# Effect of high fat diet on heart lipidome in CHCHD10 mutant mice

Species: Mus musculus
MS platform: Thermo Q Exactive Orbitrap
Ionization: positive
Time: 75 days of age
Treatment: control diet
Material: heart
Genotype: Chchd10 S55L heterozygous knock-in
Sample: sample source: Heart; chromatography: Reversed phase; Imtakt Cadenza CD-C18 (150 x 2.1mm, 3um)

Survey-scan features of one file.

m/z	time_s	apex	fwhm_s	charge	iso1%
1020.7993	1409	6.1e5	7	1	68
1051.9129	1409	5.2e5	7	-	-
695.0108	1409	3.3e5	15	-	-
906.7551	1409	2.9e5	6	-	-
372.3186	1410	1.1e6	39	-	-
752.7489	1410	7.0e5	8	-	-
988.7807	1410	6.9e5	8	-	-
591.5341	1410	4.0e5	15	-	-
849.7721	1412	2.0e6	12	-	-
577.4251	1412	1.2e6	13	-	-
645.4881	1412	8.9e5	8	-	-
984.8359	1412	8.1e5	6	1	64
727.5657	1412	6.5e5	7	-	-
521.4562	1413	7.0e6	10	1	41
788.6142	1413	5.6e6	5	-	-
797.6630	1413	4.7e6	11	-	-
836.7676	1413	4.2e6	11	1	60
907.7274	1413	3.0e6	7	1	56
810.6002	1413	2.9e6	6	-	-
964.8100	1413	2.5e6	7	1	70
951.7973	1413	2.4e6	8	-	-
760.5845	1413	2.2e6	29	-	-
812.6166	1413	2.2e6	7	-	-
744.5526	1413	1.9e6	10	-	-
768.5522	1413	1.9e6	11	-	-
603.4399	1413	1.6e6	7	-	-
671.5028	1413	1.2e6	10	-	-
523.3778	1413	8.9e5	8	-	-
441.2996	1413	8.9e5	8	-	-
399.2523	1413	8.0e5	14	-	-
455.3146	1413	5.0e5	6	-	-
759.5723	1413	4.6e5	12	-	-
850.7840	1414	5.6e6	8	1	62
781.6131	1414	2.2e6	6	1	46
495.4402	1414	2.1e6	8	1	44
519.4405	1414	1.9e6	8	-	-
713.5497	1414	1.6e6	12	-	-
550.4907	1414	1.5e6	7	-	-
467.3152	1414	1.5e6	6	-	-
801.6943	1414	1.5e6	13	-	-
936.7812	1414	1.3e6	6	-	-
535.3778	1414	1.2e6	8	-	-
467.4089	1414	1.0e6	7	-	-
659.5034	1414	5.2e5	10	-	-
509.3620	1414	3.7e5	7	-	-
573.4869	1415	5.8e6	11	1	41
886.7846	1415	3.3e6	18	-	-
885.6704	1415	3.0e6	8	1	61
771.6461	1415	2.3e6	10	1	58
839.6507	1415	2.2e6	10	1	56
493.4248	1415	1.9e6	10	1	43
923.7460	1415	1.7e6	6	1	91
824.7679	1415	1.5e6	12	-	-
739.5661	1415	1.0e6	8	-	-
1036.8664	1415	1.0e6	12	1	102
970.7831	1416	6.8e6	12	1	64
827.7096	1418	2.4e6	8	-	-
825.6828	1418	1.7e6	11	-	-
550.5914	1418	1.5e6	6	-	-
865.5530	1418	1.5e6	5	-	-
632.5280	1418	8.4e5	30	-	-
804.7765	1418	7.4e5	7	-	-
982.8188	1418	4.2e5	8	-	-
864.7619	1419	3.9e6	10	1	61
901.8024	1419	2.0e6	18	-	-
854.7271	1419	1.6e6	10	-	-
789.6185	1419	1.0e6	8	-	-
545.4558	1419	7.1e5	7	-	-
940.8304	1420	6.1e6	12	1	67
865.6646	1420	1.3e6	8	-	-
388.3415	1420	8.6e5	18	-	-
739.6624	1420	7.4e5	6	-	-
890.7758	1421	4.8e6	11	1	69
901.7241	1421	4.5e6	13	1	61
980.8628	1421	4.3e6	13	-	-
966.8470	1421	3.2e6	10	1	58
912.7997	1421	2.8e6	11	1	66
996.7978	1421	2.6e6	16	1	68
899.7080	1421	1.5e6	8	1	60
866.6692	1421	1.3e6	8	-	-
917.7965	1421	1.2e6	10	-	-
978.8480	1421	1.1e6	5	1	52
879.7407	1421	1.1e6	10	-	-
663.9482	1421	3.4e5	7	-	-
754.6910	1422	3.7e6	12	1	47
926.8152	1422	2.2e6	12	1	74
853.7281	1422	1.8e6	10	-	-
891.6838	1422	1.8e6	11	1	52
952.8303	1422	1.4e6	7	-	-
938.8139	1422	1.3e6	8	1	90
916.7897	1422	1.3e6	10	-	-
571.4716	1422	7.3e5	7	-	-
1022.8126	1422	7.2e5	10	1	91
737.0560	1424	6.6e5	5	-	-
965.8338	1424	6.0e5	7	-	-
811.6020	1424	5.8e5	7	-	-
981.8652	1425	1.9e6	13	-	-
837.6928	1425	1.7e6	5	1	53
925.7231	1425	1.5e6	8	-	-
917.6986	1425	1.2e6	8	-	-
